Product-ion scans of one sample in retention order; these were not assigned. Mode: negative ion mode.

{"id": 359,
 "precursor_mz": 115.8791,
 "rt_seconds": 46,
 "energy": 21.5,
 "mass_to_charge": [71.0539,99.9243],
 "intensity": [101,999]}

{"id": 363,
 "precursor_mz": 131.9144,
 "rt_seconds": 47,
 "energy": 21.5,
 "mass_to_charge": [70.0323,99.9244,100.9323,115.9194],
 "intensity": [108,261,68,999]}

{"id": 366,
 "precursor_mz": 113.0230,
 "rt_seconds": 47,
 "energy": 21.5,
 "mass_to_charge": [68.9942],
 "intensity": [999]}

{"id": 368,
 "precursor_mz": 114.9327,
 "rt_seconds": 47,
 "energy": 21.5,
 "mass_to_charge": [53.0074,68.9943,70.9797,97.9299,99.9243,114.9327],
 "intensity": [18,65,18,63,762,999]}

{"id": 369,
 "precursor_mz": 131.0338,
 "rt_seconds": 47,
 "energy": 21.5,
 "mass_to_charge": [57.9861,63.0017,63.9958,85.0644,87.0436,99.9244,113.0227,113.9250,119.0899,131.0333],
 "intensity": [69,56,61,75,258,999,99,748,60,71]}

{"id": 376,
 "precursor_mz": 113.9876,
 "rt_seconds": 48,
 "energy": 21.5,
 "mass_to_charge": [58.0328,68.9942,69.9976,97.9299,113.9877],
 "intensity": [91,999,797,740,130]}

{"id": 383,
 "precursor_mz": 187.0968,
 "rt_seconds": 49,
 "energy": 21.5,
 "mass_to_charge": [71.0347,77.0150,97.9299,98.9375,99.9246,113.9250,125.0957,142.9279,168.0729,187.0969],
 "intensity": [188,46,96,84,108,380,439,82,51,999]}

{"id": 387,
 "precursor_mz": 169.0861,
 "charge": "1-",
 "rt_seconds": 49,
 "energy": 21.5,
 "mass_to_charge": [56.9191,71.0488,125.0958,134.8938,169.0854],
 "intensity": [72,117,999,335,358]}

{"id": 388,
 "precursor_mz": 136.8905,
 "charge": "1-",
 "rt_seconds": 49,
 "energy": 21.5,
 "mass_to_charge": [53.9470,66.0222,70.0518,70.0561,93.0331,93.0444,136.8905],
 "intensity": [8,8,59,24,28,14,999]}

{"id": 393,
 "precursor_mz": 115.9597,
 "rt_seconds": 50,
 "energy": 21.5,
 "mass_to_charge": [70.4237,99.9243,115.9589],
 "intensity": [111,999,49]}

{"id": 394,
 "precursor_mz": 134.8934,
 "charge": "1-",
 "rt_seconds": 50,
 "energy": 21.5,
 "mass_to_charge": [99.9242,117.9175,134.8934],
 "intensity": [9,8,999]}

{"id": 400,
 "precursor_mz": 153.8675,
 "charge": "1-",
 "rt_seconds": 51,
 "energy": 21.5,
 "mass_to_charge": [50.0752,56.0552,61.9492,77.0737,94.9235,96.9207,117.0028,126.9024,153.8676],
 "intensity": [17,15,16,17,165,83,16,19,999]}

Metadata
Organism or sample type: Solanum lycopersicum
Mass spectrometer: Thermo Q Exactive Plus Orbitrap
Preparation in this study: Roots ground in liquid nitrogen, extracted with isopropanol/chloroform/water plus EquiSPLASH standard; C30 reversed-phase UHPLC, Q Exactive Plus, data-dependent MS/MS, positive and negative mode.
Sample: extract: isopropanol/chloroform/methanol lipid extraction; treatment: control (no waterlogging); method: C30 reversed phase, negative mode; material: roots; strain: Moneymaker
Study: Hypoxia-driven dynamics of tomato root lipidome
